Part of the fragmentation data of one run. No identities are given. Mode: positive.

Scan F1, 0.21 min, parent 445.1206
143.032 [13] | 191.769 [21] | 191.788 [6] | 191.829 [7] | 191.846 [7] | 191.926 [9] | 199.788 [9] | 207.770 [12] | 235.946 [5] | 243.006 [6] | 262.958 [13] | 316.661 [6] | 316.818 [9] | 316.940 [6] | 316.969 [5] | 341.019 [9] | 341.152 [46] | 341.368 [6] | 348.727 [6] | 348.945 [8] | 353.202 [8] | 359.027 [13] | 381.875 [6] | 429.089 [100]

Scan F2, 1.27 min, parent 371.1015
91.859 [15] | 91.865 [8] | 91.873 [13] | 91.886 [12] | 91.906 [11] | 91.915 [14] | 91.924 [7] | 91.934 [8] | 91.960 [8] | 91.986 [6] | 92.011 [6] | 92.038 [6] | 92.062 [5] | 94.095 [4] | 96.873 [5] | 120.118 [6] | 166.077 [5] | 191.775 [9] | 191.822 [10] | 191.851 [6] | 191.899 [7] | 191.980 [4] | 207.778 [10] | 262.842 [5] | 262.966 [12] | 270.209 [6] | 270.261 [7] | 283.882 [5] | 341.079 [6] | 341.146 [11] | 341.196 [39] | 341.307 [8] | 348.922 [7] | 355.070 [100]

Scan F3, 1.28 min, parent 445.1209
143.035 [8] | 170.976 [7] | 172.964 [5] | 172.995 [5] | 191.778 [14] | 191.794 [16] | 191.830 [7] | 191.849 [10] | 191.877 [6] | 191.924 [10] | 192.003 [6] | 199.785 [8] | 207.777 [9] | 262.966 [12] | 273.744 [5] | 277.049 [6] | 277.283 [5] | 281.889 [5] | 316.716 [9] | 316.859 [8] | 317.047 [10] | 334.131 [6] | 341.023 [10] | 341.196 [45] | 348.931 [9] | 353.183 [7] | 385.995 [6] | 429.089 [100]

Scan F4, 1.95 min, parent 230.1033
68.908 [5] | 68.912 [6] | 68.919 [6] | 68.925 [9] | 68.928 [8] | 68.935 [12] | 68.943 [6] | 68.948 [6] | 68.951 [9] | 68.956 [7] | 68.961 [9] | 68.966 [4] | 68.972 [6] | 68.977 [4] | 68.989 [7] | 69.001 [5] | 69.006 [5] | 69.017 [5] | 69.020 [5] | 69.041 [3] | 72.081 [4] | 91.883 [4] | 91.909 [3] | 94.907 [4] | 120.095 [4] | 128.160 [6] | 170.060 [26] | 172.953 [5] | 184.076 [11] | 184.097 [100] | 199.782 [4] | 202.087 [4] | 202.107 [8] | 207.777 [4] | 212.071 [8] | 212.091 [6]

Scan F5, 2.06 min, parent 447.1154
128.144 [7] | 143.024 [8] | 143.036 [10] | 181.010 [7] | 186.956 [6] | 191.775 [8] | 191.797 [12] | 191.873 [6] | 199.781 [12] | 207.771 [13] | 239.980 [6] | 243.089 [8] | 253.072 [16] | 253.163 [7] | 258.864 [8] | 262.960 [16] | 270.237 [7] | 271.081 [100] | 290.046 [7] | 316.814 [8] | 340.847 [7] | 341.176 [52] | 341.284 [12] | 348.943 [9] | 353.210 [8] | 431.088 [38]

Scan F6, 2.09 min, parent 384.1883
139.085 [2] | 143.027 [6] | 173.065 [2] | 180.800 [2] | 191.783 [2] | 191.827 [2] | 199.784 [3] | 207.771 [4] | 221.222 [2] | 225.098 [4] | 253.094 [4] | 262.960 [5] | 307.669 [4] | 316.819 [3] | 341.016 [2] | 341.184 [18] | 341.227 [3] | 341.292 [3] | 349.152 [2] | 350.133 [2] | 352.091 [2] | 353.183 [2] | 365.179 [2] | 366.130 [5] | 366.177 [100] | 367.157 [3] | 369.842 [2]

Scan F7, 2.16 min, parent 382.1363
136.062 [100] | 143.030 [8] | 143.136 [3] | 191.819 [3] | 191.847 [4] | 199.786 [7] | 207.759 [5] | 232.084 [3] | 262.945 [5] | 316.667 [4] | 316.861 [3] | 341.143 [25] | 341.250 [4] | 353.190 [4]

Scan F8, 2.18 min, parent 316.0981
76.918 [3] | 85.876 [2] | 91.861 [3] | 91.869 [4] | 91.882 [3] | 91.884 [3] | 91.893 [5] | 91.908 [3] | 91.917 [2] | 91.934 [4] | 91.943 [2] | 91.969 [2] | 143.028 [7] | 156.976 [2] | 170.972 [4] | 191.774 [3] | 191.794 [2] | 191.812 [4] | 199.782 [5] | 203.049 [100] | 207.774 [4] | 213.070 [20] | 214.099 [3] | 262.967 [5] | 263.326 [2] | 283.105 [3] | 304.255 [3] | 307.668 [5]

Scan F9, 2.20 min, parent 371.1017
91.861 [7] | 91.871 [6] | 91.898 [7] | 91.902 [4] | 91.908 [5] | 91.924 [7] | 91.933 [4] | 91.950 [3] | 91.958 [4] | 128.170 [4] | 141.143 [3] | 143.026 [10] | 191.771 [4] | 191.781 [4] | 191.853 [3] | 191.872 [4] | 191.938 [3] | 199.784 [6] | 206.234 [3] | 207.767 [6] | 262.953 [8] | 283.685 [20] | 316.702 [6] | 341.145 [28] | 341.257 [3] | 353.144 [6] | 353.183 [5] | 355.070 [100]

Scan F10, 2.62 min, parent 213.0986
51.947 [4] | 68.881 [4] | 68.898 [9] | 68.901 [9] | 68.909 [10] | 68.913 [15] | 68.917 [13] | 68.925 [16] | 68.930 [4] | 68.935 [6] | 68.945 [7] | 68.950 [11] | 68.957 [9] | 68.963 [6] | 68.966 [5] | 68.975 [11] | 68.978 [4] | 68.982 [9] | 68.987 [4] | 68.991 [9] | 68.999 [8] | 69.004 [6] | 69.015 [6] | 69.021 [4] | 91.868 [6] | 91.873 [6] | 91.893 [6] | 128.134 [6] | 128.145 [6] | 139.094 [4] | 143.029 [5] | 143.040 [6] | 185.103 [100] | 191.778 [7] | 199.780 [7] | 207.776 [4]

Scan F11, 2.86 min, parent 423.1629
151.073 [33] | 191.770 [3] | 199.778 [3] | 207.773 [3] | 247.130 [100] | 262.959 [2] | 270.247 [3] | 316.925 [2] | 341.060 [2] | 341.165 [12] | 341.267 [2] | 352.978 [4] | 409.360 [3]

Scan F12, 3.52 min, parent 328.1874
85.941 [6] | 91.866 [5] | 91.869 [11] | 91.879 [13] | 91.890 [13] | 91.900 [7] | 91.916 [12] | 91.924 [8] | 91.941 [9] | 91.967 [10] | 91.974 [6] | 94.959 [7] | 96.114 [6] | 107.890 [6] | 143.029 [14] | 181.842 [5] | 190.806 [6] | 190.872 [8] | 190.914 [10] | 190.927 [13] | 190.990 [63] | 191.055 [15] | 191.072 [8] | 191.101 [9] | 191.826 [11] | 196.144 [100] | 207.776 [8] | 262.921 [6] | 262.966 [16] | 277.992 [6] | 286.963 [38] | 288.974 [5] | 304.975 [16] | 308.953 [5] | 315.863 [7] | 316.853 [6]

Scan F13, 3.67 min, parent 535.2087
191.090 [8] | 192.096 [25] | 193.102 [11] | 210.129 [100] | 341.160 [4] | 467.470 [3]

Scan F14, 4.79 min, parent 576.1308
156.980 [7] | 158.867 [5] | 191.804 [7] | 191.818 [7] | 207.788 [11] | 262.981 [17] | 307.669 [8] | 316.686 [10] | 316.724 [8] | 316.827 [9] | 341.128 [12] | 341.180 [46] | 341.230 [6] | 380.453 [7] | 397.070 [100] | 415.081 [7] | 467.366 [8] | 467.519 [31] | 474.953 [9] | 550.717 [7] | 572.015 [6] | 572.110 [28]

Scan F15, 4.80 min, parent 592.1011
176.126 [5] | 191.794 [9] | 191.954 [4] | 207.780 [9] | 221.891 [5] | 244.271 [5] | 262.974 [11] | 307.671 [6] | 316.695 [7] | 316.811 [6] | 339.079 [4] | 341.053 [11] | 341.147 [21] | 341.187 [24] | 360.955 [4] | 412.035 [24] | 413.040 [100] | 467.423 [6] | 467.507 [22] | 467.662 [7] | 475.037 [8] | 572.109 [22]

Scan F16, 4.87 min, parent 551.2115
143.030 [5] | 191.779 [5] | 191.829 [4] | 199.779 [3] | 207.789 [5] | 262.982 [6] | 270.074 [3] | 278.926 [3] | 280.990 [3] | 287.100 [100] | 316.677 [3] | 328.152 [4] | 341.033 [4] | 341.138 [20] | 341.173 [6] | 341.245 [3] | 379.149 [3] | 432.173 [3] | 446.191 [7] | 467.384 [4] | 467.522 [15] | 474.959 [3] | 489.200 [4] | 507.211 [9] | 533.191 [12]

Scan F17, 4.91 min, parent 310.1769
84.889 [5] | 86.037 [4] | 86.040 [5] | 91.859 [7] | 91.866 [10] | 91.873 [8] | 91.882 [7] | 91.887 [5] | 91.896 [9] | 91.902 [6] | 91.921 [9] | 91.928 [10] | 91.937 [7] | 91.954 [8] | 91.980 [5] | 139.050 [5] | 143.023 [5] | 143.030 [8] | 149.024 [16] | 167.033 [12] | 191.831 [9] | 191.859 [8] | 191.909 [6] | 199.776 [11] | 207.771 [6] | 207.809 [5] | 224.004 [6] | 251.055 [100] | 262.958 [9] | 265.119 [93] | 283.685 [24] | 285.084 [5] | 302.020 [5]

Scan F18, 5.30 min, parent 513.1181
191.842 [4] | 191.895 [2] | 191.923 [3] | 199.775 [5] | 207.777 [3] | 211.052 [2] | 252.277 [2] | 258.100 [57] | 262.906 [3] | 262.968 [6] | 270.231 [3] | 270.241 [3] | 297.091 [2] | 316.726 [3] | 316.794 [4] | 316.847 [2] | 316.903 [3] | 319.875 [2] | 334.347 [2] | 337.086 [100] | 340.924 [2] | 341.051 [4] | 341.107 [3] | 341.156 [11] | 341.195 [12] | 348.921 [4] | 352.948 [3] | 353.010 [3] | 408.461 [2] | 467.494 [12] | 474.104 [2] | 474.915 [3] | 495.108 [4]

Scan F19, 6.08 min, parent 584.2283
156.011 [3] | 199.777 [2] | 200.144 [3] | 202.159 [7] | 207.779 [2] | 211.123 [6] | 218.154 [3] | 220.170 [3] | 237.196 [16] | 241.101 [42] | 241.132 [2] | 262.970 [2] | 309.196 [2] | 316.865 [2] | 326.223 [9] | 330.028 [5] | 341.177 [8] | 348.039 [5] | 357.162 [5] | 374.190 [5] | 375.173 [4] | 392.200 [100] | 408.196 [25] | 433.124 [3] | 434.211 [18] | 467.500 [5] | 474.950 [2] | 566.217 [4] | 572.088 [4]

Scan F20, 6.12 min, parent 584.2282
170.977 [4] | 172.961 [4] | 191.795 [8] | 191.820 [4] | 191.840 [4] | 191.877 [8] | 199.776 [6] | 202.160 [5] | 207.770 [6] | 211.124 [6] | 216.138 [5] | 237.197 [15] | 241.101 [44] | 262.957 [9] | 316.744 [4] | 316.877 [5] | 316.911 [5] | 316.999 [5] | 317.082 [6] | 326.226 [10] | 327.733 [4] | 341.069 [4] | 341.183 [31] | 348.933 [8] | 392.200 [100] | 408.196 [19] | 434.210 [18] | 467.479 [19] | 467.547 [6] | 474.936 [8] | 571.697 [6] | 571.842 [8] | 571.950 [12] | 572.041 [12] | 572.163 [4] | 572.224 [4]

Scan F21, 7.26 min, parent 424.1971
119.150 [4] | 143.030 [8] | 143.039 [4] | 162.855 [4] | 191.777 [13] | 191.800 [3] | 191.852 [6] | 199.779 [7] | 207.771 [6] | 213.148 [9] | 222.196 [4] | 231.141 [100] | 248.168 [97] | 262.960 [8] | 270.251 [4] | 292.967 [4] | 316.737 [4] | 316.811 [5] | 326.892 [3] | 339.047 [4] | 341.127 [4] | 341.181 [26] | 341.229 [5] | 341.287 [6] | 348.915 [6] | 353.177 [4] | 353.209 [4] | 383.845 [4] | 407.167 [7]

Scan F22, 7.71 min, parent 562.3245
143.043 [7] | 173.082 [4] | 191.788 [7] | 191.827 [4] | 191.834 [4] | 191.871 [4] | 199.781 [5] | 207.766 [5] | 238.019 [4] | 262.952 [11] | 307.704 [7] | 316.767 [6] | 317.008 [4] | 334.384 [4] | 341.207 [6] | 341.243 [26] | 348.944 [4] | 353.227 [4] | 386.290 [100] | 412.913 [3] | 415.026 [4] | 467.467 [18] | 467.540 [5] | 474.946 [6] | 498.828 [3] | 516.725 [3]

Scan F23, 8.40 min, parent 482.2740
120.117 [4] | 139.090 [3] | 142.097 [3] | 151.973 [3] | 170.973 [3] | 172.966 [4] | 191.779 [4] | 191.811 [5] | 191.837 [4] | 191.857 [5] | 191.935 [3] | 199.777 [6] | 207.775 [6] | 236.797 [4] | 250.896 [3] | 253.195 [16] | 262.966 [9] | 267.843 [3] | 270.255 [4] | 271.206 [100] | 282.121 [4] | 289.216 [7] | 306.183 [7] | 316.804 [4] | 316.927 [4] | 317.019 [4] | 341.079 [4] | 341.185 [16] | 341.225 [15] | 352.982 [4] | 409.427 [3] | 442.658 [4] | 447.239 [11] | 464.283 [10] | 467.492 [19] | 474.922 [7]

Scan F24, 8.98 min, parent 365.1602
91.862 [8] | 91.867 [5] | 91.874 [7] | 91.876 [7] | 91.884 [13] | 91.890 [6] | 91.899 [8] | 91.908 [9] | 91.936 [13] | 91.950 [7] | 91.957 [5] | 91.962 [12] | 91.976 [7] | 91.982 [6] | 91.988 [4] | 92.008 [6] | 143.022 [12] | 161.133 [100] | 188.160 [5] | 191.771 [7] | 191.790 [9] | 191.850 [7] | 191.867 [10] | 191.943 [6] | 192.020 [6] | 199.774 [9] | 207.779 [8] | 235.817 [5] | 262.971 [12] | 298.199 [5] | 316.930 [7] | 341.216 [34] | 341.257 [7] | 341.327 [5] | 347.149 [6] | 348.935 [6]

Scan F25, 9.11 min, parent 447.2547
309.258 [37] | 319.243 [5] | 337.253 [20] | 355.264 [55] | 373.274 [22] | 412.285 [14] | 430.295 [100]

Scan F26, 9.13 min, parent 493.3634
172.961 [3] | 191.772 [4] | 191.811 [5] | 191.827 [6] | 191.853 [2] | 191.914 [7] | 191.990 [4] | 192.070 [3] | 199.236 [2] | 199.779 [4] | 207.775 [4] | 262.966 [6] | 269.802 [3] | 270.251 [4] | 275.042 [2] | 317.017 [3] | 317.074 [2] | 317.092 [2] | 317.128 [2] | 317.153 [2] | 317.210 [3] | 320.906 [2] | 341.216 [18] | 341.331 [4] | 348.928 [3] | 352.989 [5] | 409.372 [4] | 429.736 [2] | 448.306 [100] | 458.855 [3] | 467.493 [13] | 474.933 [4] | 480.450 [4] | 482.936 [3]

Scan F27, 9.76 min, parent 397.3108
139.090 [3] | 144.935 [2] | 191.841 [5] | 191.902 [2] | 191.918 [3] | 191.994 [3] | 199.776 [4] | 207.776 [4] | 239.077 [3] | 262.964 [5] | 270.205 [3] | 270.299 [2] | 316.715 [3] | 316.822 [2] | 316.883 [3] | 317.000 [4] | 317.114 [3] | 335.219 [100] | 341.271 [22] | 344.176 [3] | 348.950 [4] | 353.031 [3] | 379.314 [11]

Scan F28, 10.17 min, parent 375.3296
91.866 [3] | 91.876 [7] | 91.883 [3] | 91.891 [2] | 91.908 [4] | 91.927 [3] | 91.934 [4] | 91.948 [4] | 91.973 [4] | 91.998 [3] | 92.022 [3] | 104.862 [2] | 109.101 [2] | 143.035 [6] | 191.769 [4] | 191.795 [3] | 191.805 [3] | 191.817 [4] | 191.866 [4] | 199.774 [3] | 207.770 [4] | 211.206 [20] | 262.960 [5] | 279.058 [3] | 307.684 [3] | 313.238 [100] | 316.781 [3] | 316.953 [4] | 341.188 [3] | 341.246 [16] | 341.356 [2] | 348.941 [3]

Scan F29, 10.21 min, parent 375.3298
91.859 [5] | 91.868 [5] | 91.879 [7] | 91.887 [3] | 91.901 [6] | 91.907 [4] | 91.925 [5] | 91.934 [5] | 91.950 [4] | 91.957 [3] | 91.976 [3] | 92.001 [3] | 94.964 [3] | 123.116 [4] | 131.139 [2] | 143.036 [5] | 170.987 [3] | 189.237 [3] | 191.775 [6] | 191.807 [3] | 191.878 [4] | 199.778 [4] | 207.775 [4] | 211.205 [24] | 262.965 [6] | 313.238 [100] | 316.754 [3] | 316.824 [3] | 316.954 [3] | 341.206 [5] | 341.251 [19] | 341.293 [6] | 341.365 [3] | 343.372 [3] | 353.211 [3]

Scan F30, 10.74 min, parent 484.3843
128.166 [5] | 128.859 [4] | 143.033 [17] | 145.055 [4] | 156.983 [5] | 169.029 [4] | 170.981 [7] | 173.069 [6] | 191.778 [12] | 191.791 [11] | 191.820 [9] | 191.871 [9] | 191.897 [8] | 191.949 [8] | 199.775 [9] | 207.775 [9] | 252.945 [5] | 262.963 [11] | 263.017 [5] | 279.728 [5] | 294.316 [5] | 316.855 [7] | 317.074 [6] | 317.243 [6] | 327.198 [9] | 341.186 [10] | 341.223 [42] | 341.262 [7] | 341.336 [5] | 350.113 [5] | 359.656 [5] | 415.130 [5] | 467.357 [100] | 467.490 [23] | 474.950 [9]

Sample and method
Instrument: LTQ Orbitrap
Sample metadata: run type: pooled QC; method: positive ionization, DDA, LTQ Orbitrap
Dataset: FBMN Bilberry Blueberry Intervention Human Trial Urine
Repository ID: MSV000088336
